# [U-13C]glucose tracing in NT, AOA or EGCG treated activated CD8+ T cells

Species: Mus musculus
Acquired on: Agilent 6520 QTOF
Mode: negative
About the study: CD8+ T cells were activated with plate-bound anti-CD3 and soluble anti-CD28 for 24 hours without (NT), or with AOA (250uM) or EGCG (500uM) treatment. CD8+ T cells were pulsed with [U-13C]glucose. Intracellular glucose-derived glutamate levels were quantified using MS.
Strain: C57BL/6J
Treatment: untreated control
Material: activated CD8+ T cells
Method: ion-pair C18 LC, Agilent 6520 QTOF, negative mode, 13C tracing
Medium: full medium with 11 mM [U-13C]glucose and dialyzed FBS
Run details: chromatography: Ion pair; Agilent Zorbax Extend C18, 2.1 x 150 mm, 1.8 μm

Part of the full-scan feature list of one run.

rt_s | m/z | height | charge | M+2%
127 | 226.993 | 2.0e3 | - | -
128 | 182.990 | 1.9e3 | - | -
128 | 276.997 | 1.3e3 | - | -
128 | 419.013 | 1.3e3 | - | -
129 | 337.012 | 1.3e3 | - | -
129 | 281.000 | 1.2e3 | - | -
129 | 307.154 | 1.2e3 | - | -
129 | 278.993 | 1.2e3 | - | -
129 | 371.009 | 1.3e3 | - | -
129 | 391.002 | 1.2e3 | - | -
130 | 423.007 | 1.3e3 | - | -
130 | 305.014 | 1.3e3 | - | -
130 | 325.005 | 1.3e3 | - | -
131 | 226.994 | 2.4e3 | - | -
131 | 146.967 | 2.3e3 | - | -
131 | 276.999 | 1.7e3 | - | -
131 | 294.996 | 1.2e3 | - | -
131 | 245.985 | 1.6e3 | - | -
131 | 269.002 | 1.4e3 | - | -
132 | 343.001 | 1.5e3 | 1 | -
132 | 319.001 | 1.5e3 | - | -
132 | 307.004 | 1.4e3 | - | -
132 | 345.006 | 1.2e3 | - | -
132 | 218.992 | 1.4e3 | - | -
132 | 391.005 | 1.3e3 | - | -
132 | 299.005 | 1.3e3 | - | -
133 | 333.009 | 1.3e3 | - | -
133 | 234.996 | 1.3e3 | - | -
133 | 289.007 | 1.3e3 | - | -
133 | 305.012 | 1.4e3 | - | -
134 | 357.002 | 1.5e3 | - | -
134 | 387.011 | 1.4e3 | - | -
134 | 333.005 | 1.3e3 | - | -
134 | 351.006 | 1.5e3 | - | -
134 | 202.999 | 1.3e3 | - | -
135 | 409.004 | 1.3e3 | - | -
135 | 274.997 | 1.2e3 | - | -
135 | 318.998 | 1.5e3 | - | -
135 | 301.004 | 1.5e3 | - | -
135 | 401.013 | 1.5e3 | - | -
136 | 323.008 | 2.1e3 | - | -
136 | 177.005 | 2.1e3 | - | -
136 | 234.996 | 1.2e3 | - | -
136 | 223.016 | 1.3e3 | - | -
136 | 299.003 | 1.2e3 | - | -
136 | 423.006 | 1.6e3 | - | -
137 | 369.002 | 1.6e3 | - | -
137 | 71.014 | 2.1e3 | - | -
137 | 371.005 | 1.3e3 | - | -
137 | 451.010 | 1.2e3 | - | -
137 | 305.013 | 1.7e3 | - | -
137 | 393.000 | 1.4e3 | - | -
137 | 411.004 | 1.3e3 | - | -
138 | 129.019 | 3.0e3 | - | -
138 | 241.007 | 2.2e3 | - | -
138 | 337.007 | 1.8e3 | - | -
138 | 435.007 | 1.5e3 | - | -
138 | 262.999 | 1.5e3 | - | -
138 | 407.004 | 1.2e3 | - | -
138 | 296.986 | 4.0e3 | - | -
138 | 391.002 | 1.8e3 | - | -
138 | 401.009 | 1.5e3 | 1 | -
138 | 455.006 | 1.4e3 | - | -
138 | 473.006 | 1.3e3 | - | -
138 | 419.014 | 1.3e3 | - | -
138 | 238.994 | 1.2e3 | - | -
138 | 218.992 | 1.4e3 | - | -
138 | 453.011 | 1.3e3 | - | -
138 | 363.007 | 1.3e3 | - | -
138 | 329.000 | 1.2e3 | - | -
138 | 305.008 | 1.7e3 | - | -
138 | 403.008 | 1.4e3 | - | -
138 | 301.005 | 1.4e3 | - | -
139 | 395.000 | 1.4e3 | - | -
139 | 317.008 | 1.3e3 | - | -
139 | 385.004 | 1.4e3 | - | -
139 | 263.002 | 1.3e3 | - | -
139 | 431.010 | 1.3e3 | - | -
139 | 359.001 | 1.7e3 | - | -
139 | 459.009 | 1.2e3 | - | -
139 | 298.998 | 1.2e3 | - | -
139 | 333.010 | 1.5e3 | - | -
139 | 191.008 | 1.5e3 | - | -
139 | 274.995 | 1.5e3 | - | -
139 | 278.990 | 1.4e3 | - | -
139 | 230.998 | 1.3e3 | - | -
140 | 319.006 | 1.6e3 | - | -
140 | 399.009 | 1.4e3 | - | -
140 | 465.012 | 1.3e3 | - | -
140 | 315.003 | 1.3e3 | - | -
140 | 425.006 | 1.2e3 | - | -
140 | 323.007 | 2.3e3 | - | -
140 | 237.000 | 1.3e3 | - | -
140 | 347.007 | 1.2e3 | - | -
140 | 337.008 | 1.8e3 | - | -
140 | 307.001 | 1.7e3 | - | -
140 | 218.995 | 1.6e3 | - | -
140 | 325.003 | 1.5e3 | - | -
140 | 303.005 | 1.4e3 | - | -
140 | 367.006 | 1.4e3 | - | -
